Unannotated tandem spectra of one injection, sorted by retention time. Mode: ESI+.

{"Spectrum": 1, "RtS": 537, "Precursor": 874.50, "peaks": [[852.523, 34], [853.030, 41], [853.279, 42], [853.526, 47], [853.781, 37], [857.334, 100], [858.323, 51], [858.516, 39], [859.273, 40], [863.528, 33], [868.516, 58], [869.514, 33], [870.526, 34], [872.530, 40]]}

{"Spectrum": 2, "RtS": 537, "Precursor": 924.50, "peaks": [[904.474, 100], [905.536, 80], [908.547, 52], [908.867, 46], [909.555, 49], [910.230, 41], [910.554, 43], [912.551, 63], [915.232, 61], [915.565, 58], [916.549, 41], [917.546, 41], [918.558, 52], [919.556, 52]]}

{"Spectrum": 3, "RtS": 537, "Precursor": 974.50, "peaks": [[950.554, 22], [951.486, 28], [951.906, 24], [952.245, 35], [952.572, 28], [957.251, 23], [957.562, 40], [959.563, 25], [960.564, 24], [964.440, 25], [965.474, 28], [969.589, 24], [971.373, 74], [972.361, 100]]}

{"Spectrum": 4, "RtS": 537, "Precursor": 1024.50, "peaks": [[1001.564, 38], [1002.580, 36], [1003.578, 31], [1009.321, 36], [1012.597, 28], [1014.498, 36], [1015.007, 36], [1015.284, 41], [1015.498, 78], [1016.522, 38], [1018.596, 100], [1019.604, 58], [1020.612, 57], [1021.941, 29]]}

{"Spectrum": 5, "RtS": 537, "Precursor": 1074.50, "peaks": [[1053.015, 40], [1053.267, 66], [1053.517, 44], [1053.775, 33], [1062.633, 100], [1063.289, 58], [1063.530, 34], [1063.633, 61], [1063.776, 34], [1064.019, 30], [1067.594, 98], [1068.599, 52], [1071.435, 70], [1072.437, 42]]}

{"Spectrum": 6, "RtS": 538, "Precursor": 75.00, "peaks": [[53.003, 11], [53.039, 3], [55.053, 6], [56.048, 6], [58.059, 6], [59.051, 100], [60.050, 7], [60.084, 4], [61.039, 8], [69.046, 14], [72.080, 4]]}

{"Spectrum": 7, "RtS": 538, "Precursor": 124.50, "peaks": [[58.065, 68], [59.049, 27], [59.072, 19], [65.039, 14], [70.065, 9], [72.080, 13], [73.066, 19], [91.053, 10], [93.067, 9], [114.088, 14], [118.088, 100], [119.091, 9], [121.029, 13], [122.095, 11]]}

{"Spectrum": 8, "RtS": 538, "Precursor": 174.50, "peaks": [[91.055, 60], [103.048, 33], [105.069, 33], [107.050, 38], [133.066, 39], [135.044, 70], [135.097, 46], [149.023, 100], [162.053, 72], [162.113, 79], [163.037, 45], [169.091, 31], [170.095, 41], [171.147, 40]]}

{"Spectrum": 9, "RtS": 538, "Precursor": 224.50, "peaks": [[77.036, 41], [91.052, 46], [93.068, 35], [130.065, 28], [131.082, 25], [141.005, 50], [149.021, 78], [159.064, 28], [159.091, 37], [165.054, 33], [201.047, 26], [205.158, 100], [209.153, 29], [219.059, 43]]}

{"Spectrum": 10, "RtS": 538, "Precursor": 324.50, "peaks": [[89.058, 100], [133.086, 83], [177.110, 54], [199.172, 55], [201.111, 45], [241.097, 54], [283.115, 55], [283.176, 44], [301.139, 68], [303.120, 44], [304.211, 54], [311.211, 45], [315.135, 45], [317.121, 49]]}

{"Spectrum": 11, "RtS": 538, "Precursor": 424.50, "peaks": [[89.060, 45], [133.086, 63], [177.113, 23], [185.116, 35], [263.153, 17], [401.198, 20], [404.235, 93], [404.738, 47], [405.235, 22], [412.748, 100], [413.251, 50], [413.752, 18], [421.262, 48], [421.766, 21]]}

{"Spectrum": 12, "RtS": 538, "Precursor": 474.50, "peaks": [[89.059, 56], [133.085, 85], [147.064, 29], [177.112, 31], [341.015, 65], [369.128, 35], [429.091, 49], [430.085, 29], [443.287, 100], [445.119, 76], [446.122, 45], [457.269, 34], [459.280, 31], [465.274, 65]]}

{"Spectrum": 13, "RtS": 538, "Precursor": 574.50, "peaks": [[89.059, 49], [133.085, 92], [177.111, 47], [542.281, 51], [543.294, 38], [545.316, 72], [545.814, 48], [553.828, 100], [554.328, 61], [561.259, 40], [562.343, 86], [564.358, 74], [565.322, 46], [567.324, 81]]}

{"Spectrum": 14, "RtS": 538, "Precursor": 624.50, "peaks": [[133.084, 29], [355.067, 54], [587.331, 27], [591.357, 31], [604.365, 65], [605.292, 35], [606.366, 35], [608.382, 100], [609.394, 28], [610.187, 86], [611.184, 35], [611.290, 46], [612.193, 30], [613.345, 51]]}

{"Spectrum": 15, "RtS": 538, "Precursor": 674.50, "peaks": [[120.079, 72], [133.084, 34], [253.117, 64], [497.195, 23], [610.747, 45], [611.250, 41], [652.413, 75], [653.414, 26], [654.262, 23], [657.358, 23], [663.267, 100], [663.772, 73], [664.272, 41], [669.304, 33]]}

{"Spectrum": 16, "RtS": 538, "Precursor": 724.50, "peaks": [[133.085, 8], [177.111, 6], [701.393, 13], [702.396, 8], [710.426, 4], [713.333, 12], [714.334, 5], [715.113, 3], [715.432, 3], [717.367, 100], [718.367, 35], [719.383, 25], [720.388, 11], [721.408, 5]]}

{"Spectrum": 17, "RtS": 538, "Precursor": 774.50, "peaks": [[757.361, 19], [758.368, 7], [759.362, 3], [761.390, 100], [762.394, 38], [763.401, 26], [764.407, 9], [765.428, 4], [769.970, 4]]}

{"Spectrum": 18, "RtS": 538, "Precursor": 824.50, "peaks": [[797.495, 5], [797.745, 6], [797.993, 5], [801.392, 100], [802.394, 39], [803.395, 19], [803.476, 5], [804.398, 7], [807.467, 27], [808.469, 16], [809.479, 7], [821.512, 6], [821.766, 5], [824.489, 96]]}

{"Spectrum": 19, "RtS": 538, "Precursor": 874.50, "peaks": [[852.514, 39], [853.023, 35], [853.283, 42], [853.524, 46], [853.778, 49], [857.023, 31], [857.334, 100], [857.526, 29], [858.332, 59], [863.533, 52], [868.524, 60], [869.513, 35], [872.534, 58], [874.509, 30]]}

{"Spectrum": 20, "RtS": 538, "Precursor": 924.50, "peaks": [[904.480, 83], [905.549, 71], [906.540, 59], [908.555, 56], [909.248, 62], [909.554, 100], [909.896, 67], [912.547, 99], [913.543, 83], [914.549, 62], [915.228, 81], [915.560, 82], [919.563, 68], [921.491, 73]]}

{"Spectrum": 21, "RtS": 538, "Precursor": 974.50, "peaks": [[946.574, 30], [951.482, 36], [951.577, 25], [951.922, 26], [952.253, 35], [952.579, 29], [956.587, 24], [957.568, 32], [959.570, 26], [962.546, 35], [964.459, 32], [965.472, 32], [971.372, 100], [972.365, 95]]}

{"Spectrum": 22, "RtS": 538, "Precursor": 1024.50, "peaks": [[989.272, 46], [989.603, 39], [1001.554, 35], [1010.223, 37], [1011.310, 42], [1013.984, 42], [1014.246, 47], [1014.488, 70], [1014.756, 37], [1015.505, 47], [1018.594, 100], [1019.597, 40], [1020.956, 56], [1022.600, 41]]}

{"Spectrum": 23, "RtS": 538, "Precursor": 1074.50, "peaks": [[1053.022, 46], [1053.276, 46], [1053.516, 49], [1062.636, 87], [1063.011, 31], [1063.291, 46], [1063.530, 49], [1063.633, 50], [1063.777, 33], [1064.018, 37], [1067.593, 100], [1068.594, 64], [1071.435, 68], [1072.445, 44]]}

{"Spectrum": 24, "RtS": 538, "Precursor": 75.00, "peaks": [[50.016, 5], [51.023, 4], [53.002, 19], [53.038, 7], [54.036, 7], [58.024, 4], [58.874, 5], [59.050, 100], [60.046, 6], [61.036, 19], [69.046, 15], [70.042, 4], [70.064, 5], [72.081, 7]]}

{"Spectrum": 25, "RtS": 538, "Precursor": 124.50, "peaks": [[55.054, 8], [56.049, 8], [58.065, 100], [59.050, 17], [59.072, 29], [65.039, 22], [73.064, 9], [77.037, 15], [78.034, 7], [91.054, 9], [109.010, 10], [118.086, 75], [121.027, 10], [122.095, 11]]}

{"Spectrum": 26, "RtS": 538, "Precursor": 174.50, "peaks": [[91.053, 44], [133.062, 37], [135.041, 70], [135.099, 49], [141.958, 35], [149.022, 85], [151.110, 40], [158.090, 50], [162.054, 82], [162.111, 100], [163.040, 88], [163.121, 40], [170.094, 39], [172.107, 48]]}

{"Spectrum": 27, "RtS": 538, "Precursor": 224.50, "peaks": [[77.037, 29], [91.053, 28], [93.066, 36], [130.066, 37], [141.007, 51], [147.078, 25], [149.024, 100], [159.064, 32], [165.055, 46], [201.047, 41], [205.159, 93], [219.059, 65], [219.174, 28], [220.179, 42]]}

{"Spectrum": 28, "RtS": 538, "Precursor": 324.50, "peaks": [[89.060, 79], [133.088, 93], [177.113, 40], [199.171, 51], [227.116, 42], [241.102, 58], [269.133, 48], [283.110, 67], [301.134, 75], [304.214, 72], [305.157, 41], [307.111, 54], [317.119, 100], [318.702, 49]]}

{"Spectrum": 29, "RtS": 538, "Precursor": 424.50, "peaks": [[89.058, 52], [133.085, 72], [177.110, 32], [241.135, 17], [263.148, 12], [371.228, 12], [404.232, 100], [404.732, 67], [405.234, 19], [412.746, 98], [413.250, 49], [415.252, 19], [421.261, 41], [421.756, 15]]}

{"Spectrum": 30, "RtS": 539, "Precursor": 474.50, "peaks": [[89.059, 55], [133.084, 93], [177.111, 36], [341.017, 77], [429.086, 56], [430.093, 44], [443.281, 100], [445.118, 89], [446.115, 39], [453.216, 45], [457.258, 45], [458.281, 36], [460.308, 40], [465.275, 72]]}

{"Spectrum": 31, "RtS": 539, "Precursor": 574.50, "peaks": [[89.060, 36], [133.086, 72], [177.112, 37], [543.292, 28], [545.318, 78], [545.816, 40], [553.831, 100], [554.335, 49], [562.346, 84], [562.851, 31], [564.355, 40], [564.801, 27], [567.330, 49], [569.304, 27]]}

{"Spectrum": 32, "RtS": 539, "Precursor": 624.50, "peaks": [[133.085, 31], [355.068, 65], [587.331, 28], [591.363, 29], [604.358, 56], [605.290, 28], [606.353, 50], [608.383, 87], [609.393, 32], [610.185, 100], [611.181, 68], [612.184, 41], [613.187, 35], [614.366, 26]]}

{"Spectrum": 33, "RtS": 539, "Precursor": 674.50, "peaks": [[120.080, 74], [133.085, 32], [177.104, 27], [253.118, 70], [610.746, 44], [611.242, 43], [635.381, 23], [652.410, 73], [653.399, 30], [657.360, 36], [663.268, 100], [663.767, 90], [664.268, 39], [669.306, 35]]}

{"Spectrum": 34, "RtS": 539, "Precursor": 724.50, "peaks": [[133.084, 7], [177.110, 6], [698.786, 5], [699.287, 6], [701.393, 15], [702.396, 5], [710.437, 4], [713.337, 14], [714.337, 6], [717.365, 100], [718.369, 36], [719.381, 26], [720.385, 11], [721.399, 4]]}

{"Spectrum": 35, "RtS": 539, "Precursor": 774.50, "peaks": [[757.363, 16], [758.362, 7], [759.367, 4], [761.392, 100], [762.395, 33], [763.400, 22], [764.417, 7], [770.221, 3]]}

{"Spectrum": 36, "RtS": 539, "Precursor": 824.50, "peaks": [[794.500, 6], [797.748, 6], [801.389, 100], [802.391, 48], [803.389, 27], [804.394, 8], [805.418, 10], [807.459, 33], [808.466, 20], [809.489, 7], [810.487, 7], [819.467, 6], [821.510, 10], [822.491, 6]]}

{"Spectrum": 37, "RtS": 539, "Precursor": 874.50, "peaks": [[850.510, 28], [852.521, 31], [853.022, 32], [853.277, 52], [853.520, 69], [853.776, 29], [856.518, 28], [857.322, 100], [858.331, 54], [863.532, 31], [868.230, 29], [868.502, 68], [869.499, 42], [872.536, 29]]}

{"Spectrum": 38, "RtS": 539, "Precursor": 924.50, "peaks": [[900.536, 49], [904.475, 60], [905.544, 53], [908.554, 48], [909.554, 52], [912.543, 100], [913.537, 70], [914.553, 61], [914.903, 45], [915.559, 85], [917.546, 49], [919.560, 48], [920.548, 58], [922.558, 44]]}

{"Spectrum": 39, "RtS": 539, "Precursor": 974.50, "peaks": [[946.579, 27], [947.580, 26], [951.474, 40], [951.919, 30], [952.247, 38], [952.583, 35], [952.918, 27], [953.539, 29], [957.560, 36], [964.441, 26], [965.479, 34], [967.509, 26], [971.372, 92], [972.358, 100]]}

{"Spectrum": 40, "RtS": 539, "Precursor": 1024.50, "peaks": [[989.604, 52], [1001.590, 69], [1002.604, 49], [1010.283, 53], [1011.613, 60], [1013.994, 67], [1014.502, 64], [1014.993, 71], [1015.516, 68], [1016.614, 49], [1018.601, 100], [1019.599, 86], [1020.629, 73], [1020.969, 63]]}

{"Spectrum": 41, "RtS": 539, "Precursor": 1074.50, "peaks": [[1053.014, 39], [1053.264, 52], [1053.514, 52], [1062.628, 72], [1063.017, 26], [1063.286, 49], [1063.524, 53], [1063.633, 43], [1064.029, 29], [1067.572, 100], [1068.597, 64], [1069.608, 27], [1071.432, 70], [1072.433, 50]]}

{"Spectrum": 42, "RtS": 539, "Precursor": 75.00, "peaks": [[53.002, 12], [53.038, 3], [59.050, 100], [60.053, 7], [61.031, 9], [65.039, 4], [69.043, 22], [70.065, 6], [72.080, 13]]}

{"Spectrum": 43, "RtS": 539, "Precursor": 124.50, "peaks": [[58.066, 89], [59.050, 31], [59.073, 23], [65.039, 20], [70.063, 11], [72.082, 12], [73.066, 25], [81.068, 8], [91.054, 12], [103.056, 7], [116.071, 10], [118.088, 100], [121.031, 8], [121.090, 9]]}

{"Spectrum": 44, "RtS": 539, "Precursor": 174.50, "peaks": [[73.064, 40], [84.958, 33], [91.053, 64], [115.052, 32], [133.066, 31], [135.043, 100], [135.100, 46], [149.022, 98], [161.105, 35], [162.054, 44], [162.113, 91], [163.040, 63], [170.092, 43], [171.100, 36]]}

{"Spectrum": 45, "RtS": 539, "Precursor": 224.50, "peaks": [[93.069, 28], [118.065, 29], [130.066, 45], [141.006, 37], [149.023, 95], [159.067, 32], [165.055, 48], [188.071, 47], [201.049, 52], [205.159, 100], [206.078, 35], [217.104, 30], [219.057, 46], [220.181, 38]]}

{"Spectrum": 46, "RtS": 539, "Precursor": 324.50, "peaks": [[85.028, 45], [89.061, 92], [112.896, 55], [133.086, 100], [177.114, 58], [187.099, 50], [283.116, 45], [283.179, 48], [301.138, 82], [303.130, 62], [304.216, 52], [309.201, 64], [315.141, 61], [321.147, 58]]}

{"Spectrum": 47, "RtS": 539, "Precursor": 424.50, "peaks": [[87.043, 15], [89.058, 56], [133.085, 81], [155.070, 15], [177.112, 40], [393.214, 16], [404.232, 85], [404.734, 40], [412.748, 100], [413.247, 37], [414.260, 22], [415.253, 16], [421.254, 35], [422.250, 15]]}

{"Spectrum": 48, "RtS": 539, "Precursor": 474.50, "peaks": [[89.060, 48], [133.086, 69], [147.067, 32], [341.019, 80], [369.127, 34], [429.091, 50], [443.288, 100], [445.124, 66], [453.215, 36], [455.248, 40], [457.273, 32], [459.293, 41], [460.306, 35], [465.273, 91]]}

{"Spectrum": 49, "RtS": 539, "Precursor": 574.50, "peaks": [[89.061, 60], [133.087, 100], [177.113, 43], [542.282, 27], [545.322, 64], [545.826, 41], [553.833, 83], [554.335, 55], [562.349, 73], [562.847, 48], [564.349, 58], [565.289, 30], [567.338, 35], [569.303, 32]]}

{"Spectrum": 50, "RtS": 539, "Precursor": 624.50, "peaks": [[133.086, 38], [177.110, 27], [355.071, 33], [591.359, 29], [604.355, 54], [606.359, 54], [608.384, 100], [609.295, 24], [609.396, 36], [610.184, 66], [611.188, 37], [611.298, 30], [612.183, 26], [613.343, 33]]}

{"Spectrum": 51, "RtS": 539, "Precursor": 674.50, "peaks": [[120.082, 74], [177.091, 44], [253.121, 56], [497.205, 29], [610.747, 45], [611.252, 48], [652.412, 72], [653.413, 30], [654.265, 33], [654.761, 26], [663.271, 100], [663.771, 89], [664.270, 42], [669.304, 30]]}

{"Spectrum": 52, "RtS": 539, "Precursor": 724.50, "peaks": [[133.088, 8], [177.094, 11], [324.158, 6], [698.793, 18], [699.297, 13], [699.798, 7], [701.400, 15], [713.339, 16], [714.337, 6], [717.372, 100], [717.770, 14], [718.380, 34], [719.386, 20], [720.392, 10]]}

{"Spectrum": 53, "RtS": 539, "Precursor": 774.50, "peaks": [[757.370, 16], [758.373, 7], [759.369, 4], [761.397, 100], [762.402, 39], [763.408, 22], [764.418, 9], [765.439, 3], [769.982, 3]]}

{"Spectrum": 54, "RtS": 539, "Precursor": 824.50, "peaks": [[797.490, 5], [797.744, 4], [801.394, 100], [802.400, 40], [803.395, 20], [804.407, 6], [805.426, 32], [806.428, 15], [807.462, 29], [808.475, 16], [809.480, 6], [821.510, 7], [822.499, 4], [824.490, 84]]}

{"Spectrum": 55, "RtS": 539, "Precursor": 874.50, "peaks": [[852.517, 38], [853.025, 35], [853.274, 49], [853.525, 72], [853.781, 47], [857.327, 100], [858.330, 60], [858.528, 30], [859.332, 54], [863.230, 30], [863.526, 38], [868.509, 58], [869.502, 35], [872.537, 31]]}

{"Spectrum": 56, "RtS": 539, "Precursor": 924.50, "peaks": [[900.548, 44], [904.476, 51], [905.473, 42], [909.557, 48], [909.895, 40], [912.540, 100], [913.553, 72], [914.549, 53], [914.907, 39], [915.551, 64], [917.528, 43], [918.532, 57], [919.562, 51], [920.551, 36]]}

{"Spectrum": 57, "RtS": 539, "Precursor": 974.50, "peaks": [[946.939, 27], [950.579, 27], [951.487, 47], [951.929, 39], [952.254, 51], [952.589, 30], [952.927, 27], [957.564, 50], [961.582, 39], [962.568, 25], [964.578, 28], [965.483, 31], [971.381, 100], [972.368, 99]]}

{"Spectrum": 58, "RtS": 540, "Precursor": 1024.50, "peaks": [[1001.591, 42], [1002.279, 36], [1002.590, 42], [1009.318, 35], [1011.288, 36], [1013.994, 41], [1014.256, 42], [1014.502, 41], [1015.013, 44], [1015.500, 60], [1018.596, 100], [1019.601, 54], [1020.636, 42], [1021.929, 33]]}

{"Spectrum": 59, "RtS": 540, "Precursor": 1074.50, "peaks": [[1053.015, 37], [1053.271, 54], [1053.521, 45], [1062.622, 100], [1063.009, 33], [1063.292, 60], [1063.531, 33], [1063.636, 64], [1064.015, 39], [1064.632, 31], [1067.583, 95], [1068.591, 70], [1071.423, 67], [1072.425, 59]]}

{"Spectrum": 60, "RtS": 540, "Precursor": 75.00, "peaks": [[50.014, 7], [53.003, 8], [53.039, 12], [55.053, 11], [59.048, 100], [60.044, 8], [61.034, 6], [65.036, 4], [69.046, 28], [72.078, 4]]}

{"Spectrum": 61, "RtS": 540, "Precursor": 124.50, "peaks": [[55.055, 9], [58.065, 49], [59.050, 17], [59.072, 19], [65.040, 10], [70.066, 8], [72.082, 13], [73.065, 21], [79.054, 8], [91.054, 8], [93.058, 7], [118.086, 100], [120.083, 7], [121.029, 14]]}

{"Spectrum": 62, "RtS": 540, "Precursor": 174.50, "peaks": [[73.065, 43], [77.038, 44], [79.054, 44], [91.052, 71], [105.068, 45], [107.049, 48], [115.053, 46], [128.054, 39], [135.042, 53], [149.025, 98], [160.105, 48], [162.112, 100], [163.041, 57], [171.134, 39]]}

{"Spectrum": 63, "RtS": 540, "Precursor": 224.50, "peaks": [[77.039, 42], [91.054, 45], [93.070, 39], [115.055, 33], [117.063, 34], [118.067, 67], [130.066, 83], [141.010, 31], [149.024, 100], [165.057, 45], [188.073, 31], [201.049, 35], [205.159, 53], [219.057, 42]]}

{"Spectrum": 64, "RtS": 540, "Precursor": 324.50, "peaks": [[85.027, 43], [89.059, 49], [112.894, 50], [133.086, 100], [177.109, 56], [241.101, 46], [283.108, 64], [301.129, 99], [302.139, 42], [305.103, 50], [305.211, 56], [309.184, 62], [315.102, 41], [317.116, 67]]}

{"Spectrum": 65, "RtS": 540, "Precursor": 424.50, "peaks": [[87.044, 21], [89.060, 81], [133.087, 100], [177.114, 50], [221.139, 21], [263.150, 18], [384.239, 47], [392.750, 35], [404.235, 89], [404.735, 35], [412.749, 88], [413.251, 37], [415.255, 24], [421.259, 42]]}

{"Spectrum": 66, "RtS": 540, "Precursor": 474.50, "peaks": [[89.060, 47], [133.088, 69], [147.066, 44], [221.088, 31], [341.020, 96], [343.021, 38], [429.088, 65], [443.284, 100], [445.121, 74], [446.126, 34], [453.206, 39], [457.269, 50], [460.294, 39], [465.276, 70]]}

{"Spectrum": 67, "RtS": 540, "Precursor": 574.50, "peaks": [[89.060, 39], [133.086, 64], [177.112, 34], [542.282, 24], [545.319, 79], [545.821, 50], [553.832, 100], [554.334, 60], [554.836, 25], [562.346, 70], [562.846, 45], [564.301, 39], [567.327, 25], [569.303, 27]]}

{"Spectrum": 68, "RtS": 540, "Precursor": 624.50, "peaks": [[133.084, 26], [355.071, 45], [591.357, 23], [597.851, 22], [604.356, 37], [606.355, 70], [606.875, 22], [607.363, 23], [608.378, 100], [609.382, 23], [610.177, 54], [611.181, 53], [612.182, 41], [613.370, 26]]}

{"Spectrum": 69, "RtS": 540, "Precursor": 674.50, "peaks": [[120.081, 100], [177.089, 93], [253.120, 68], [324.157, 39], [497.202, 39], [610.748, 43], [611.247, 65], [652.411, 82], [654.262, 57], [654.765, 40], [657.360, 42], [663.274, 84], [663.770, 82], [669.306, 39]]}

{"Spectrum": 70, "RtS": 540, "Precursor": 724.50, "peaks": [[177.089, 16], [698.789, 24], [699.293, 20], [699.792, 12], [701.392, 15], [702.395, 7], [709.779, 10], [713.334, 14], [717.369, 100], [717.770, 16], [718.373, 31], [718.772, 7], [719.382, 21], [720.377, 8]]}

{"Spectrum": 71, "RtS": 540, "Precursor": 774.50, "peaks": [[757.362, 17], [758.365, 7], [759.367, 3], [761.394, 100], [762.400, 39], [763.405, 25], [764.409, 8], [765.458, 4], [767.463, 6], [768.470, 4]]}

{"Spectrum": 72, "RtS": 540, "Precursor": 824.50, "peaks": [[797.494, 7], [797.745, 6], [797.999, 5], [798.495, 4], [801.389, 71], [802.395, 27], [803.386, 16], [804.391, 6], [805.422, 100], [806.425, 41], [807.447, 32], [808.458, 14], [821.505, 5], [824.488, 63]]}

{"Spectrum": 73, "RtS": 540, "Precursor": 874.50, "peaks": [[852.768, 51], [853.020, 58], [853.274, 69], [853.521, 97], [853.771, 52], [854.026, 41], [857.325, 100], [857.519, 44], [858.320, 54], [858.519, 41], [863.527, 58], [864.522, 41], [868.503, 79], [872.530, 44]]}

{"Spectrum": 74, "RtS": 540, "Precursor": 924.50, "peaks": [[900.547, 47], [904.474, 70], [905.551, 51], [908.559, 60], [909.558, 100], [909.896, 66], [910.236, 58], [910.544, 53], [912.546, 96], [913.531, 79], [914.550, 70], [915.229, 62], [915.562, 73], [919.560, 63]]}

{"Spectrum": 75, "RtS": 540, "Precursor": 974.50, "peaks": [[946.583, 34], [951.500, 51], [951.915, 48], [952.248, 48], [952.575, 44], [952.920, 30], [956.571, 35], [957.557, 34], [958.561, 36], [964.443, 40], [967.518, 31], [969.576, 32], [971.370, 100], [972.361, 82]]}

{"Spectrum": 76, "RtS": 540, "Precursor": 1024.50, "peaks": [[1001.599, 32], [1002.555, 38], [1004.260, 30], [1009.607, 40], [1010.602, 39], [1011.297, 33], [1014.263, 38], [1014.497, 48], [1015.017, 30], [1015.501, 56], [1017.599, 34], [1018.598, 100], [1019.598, 42], [1020.299, 30]]}

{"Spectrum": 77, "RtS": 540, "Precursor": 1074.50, "peaks": [[1053.018, 37], [1053.263, 47], [1053.520, 41], [1053.995, 29], [1062.626, 98], [1063.000, 34], [1063.272, 47], [1063.538, 31], [1063.627, 77], [1067.586, 100], [1068.584, 64], [1069.568, 39], [1071.424, 57], [1072.436, 37]]}

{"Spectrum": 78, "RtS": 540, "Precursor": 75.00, "peaks": [[53.001, 13], [53.038, 3], [55.052, 10], [56.048, 4], [59.049, 100], [60.045, 6], [60.080, 8], [61.028, 16], [61.041, 7], [65.036, 3], [69.043, 24], [72.080, 8]]}

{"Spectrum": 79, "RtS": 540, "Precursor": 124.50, "peaks": [[58.065, 69], [59.049, 30], [59.072, 21], [65.037, 14], [73.065, 15], [77.038, 10], [91.054, 10], [92.057, 8], [93.072, 8], [109.012, 9], [118.087, 100], [119.089, 14], [121.030, 16], [122.096, 9]]}

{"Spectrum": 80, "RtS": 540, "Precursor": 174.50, "peaks": [[91.056, 45], [105.071, 35], [107.048, 40], [107.087, 29], [134.060, 35], [135.045, 45], [149.024, 100], [152.143, 31], [159.072, 35], [161.097, 32], [162.059, 44], [162.112, 68], [163.042, 52], [170.098, 30]]}

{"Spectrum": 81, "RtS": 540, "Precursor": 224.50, "peaks": [[93.071, 22], [118.065, 44], [130.066, 36], [141.007, 26], [146.060, 24], [149.024, 59], [160.078, 35], [165.056, 29], [188.073, 32], [201.047, 25], [205.161, 100], [206.084, 47], [219.057, 43], [220.181, 34]]}

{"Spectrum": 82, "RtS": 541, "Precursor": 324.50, "peaks": [[59.059, 40], [85.027, 50], [89.057, 61], [112.896, 60], [133.085, 47], [154.087, 47], [265.161, 40], [299.121, 59], [301.136, 100], [303.172, 51], [304.211, 53], [305.103, 41], [317.121, 74], [321.123, 42]]}

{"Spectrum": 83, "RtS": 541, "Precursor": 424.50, "peaks": [[89.060, 66], [133.087, 100], [177.114, 59], [221.141, 23], [384.237, 56], [384.738, 24], [392.752, 58], [393.252, 24], [401.263, 22], [404.236, 62], [404.736, 34], [412.748, 57], [413.250, 36], [421.262, 31]]}

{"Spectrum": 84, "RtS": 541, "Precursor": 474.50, "peaks": [[89.058, 46], [133.086, 67], [221.085, 36], [341.018, 87], [369.122, 47], [429.096, 43], [443.285, 100], [445.119, 72], [446.122, 34], [453.208, 36], [457.263, 57], [459.285, 40], [460.300, 46], [465.270, 78]]}

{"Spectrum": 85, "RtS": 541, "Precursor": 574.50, "peaks": [[89.059, 29], [133.086, 52], [177.113, 24], [542.281, 25], [545.320, 75], [545.821, 54], [553.833, 100], [554.334, 64], [554.836, 27], [562.344, 73], [562.847, 47], [564.305, 50], [564.801, 22], [572.810, 23]]}

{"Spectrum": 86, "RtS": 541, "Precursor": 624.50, "peaks": [[133.087, 35], [355.072, 46], [589.346, 26], [591.361, 24], [597.857, 25], [604.355, 58], [606.363, 60], [608.383, 100], [610.186, 68], [611.181, 43], [612.185, 33], [613.362, 33], [617.340, 27], [618.352, 28]]}

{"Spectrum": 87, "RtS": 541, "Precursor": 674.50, "peaks": [[120.081, 100], [177.089, 83], [253.121, 67], [324.157, 38], [497.202, 47], [610.751, 46], [611.250, 57], [652.416, 80], [654.264, 53], [654.763, 38], [663.270, 78], [663.771, 88], [664.273, 50], [669.312, 37]]}

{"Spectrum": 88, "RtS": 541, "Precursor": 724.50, "peaks": [[133.087, 10], [177.089, 26], [324.160, 11], [698.791, 46], [699.293, 39], [699.793, 18], [701.394, 17], [709.781, 15], [710.281, 11], [713.337, 15], [717.371, 100], [717.768, 27], [718.374, 36], [719.388, 22]]}

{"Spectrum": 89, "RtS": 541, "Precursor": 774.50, "peaks": [[133.086, 4], [757.362, 17], [758.368, 7], [759.363, 3], [761.391, 100], [762.395, 37], [763.406, 25], [764.411, 8], [765.442, 4], [766.468, 4], [767.461, 11], [768.460, 7], [769.458, 3], [770.228, 4]]}

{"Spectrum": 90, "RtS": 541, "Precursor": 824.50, "peaks": [[801.388, 32], [802.394, 13], [803.394, 7], [805.420, 100], [806.425, 39], [807.432, 24], [808.444, 9], [809.446, 4]]}

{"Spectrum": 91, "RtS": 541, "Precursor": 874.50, "peaks": [[852.525, 33], [853.278, 54], [853.527, 69], [853.775, 62], [854.031, 35], [857.022, 34], [857.335, 100], [858.318, 66], [859.311, 37], [863.253, 35], [863.522, 55], [868.509, 69], [869.514, 48], [872.534, 48]]}

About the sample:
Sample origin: Homo sapiens
Acquired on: TripleTOF 5600+
Material: serum
Method: SWATH positive mode
Clinical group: NASH with hepatocellular carcinoma
Data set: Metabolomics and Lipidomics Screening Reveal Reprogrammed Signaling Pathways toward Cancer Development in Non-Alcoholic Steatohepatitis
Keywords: NASH, HCC, Cancer, Metabolomics
Accession: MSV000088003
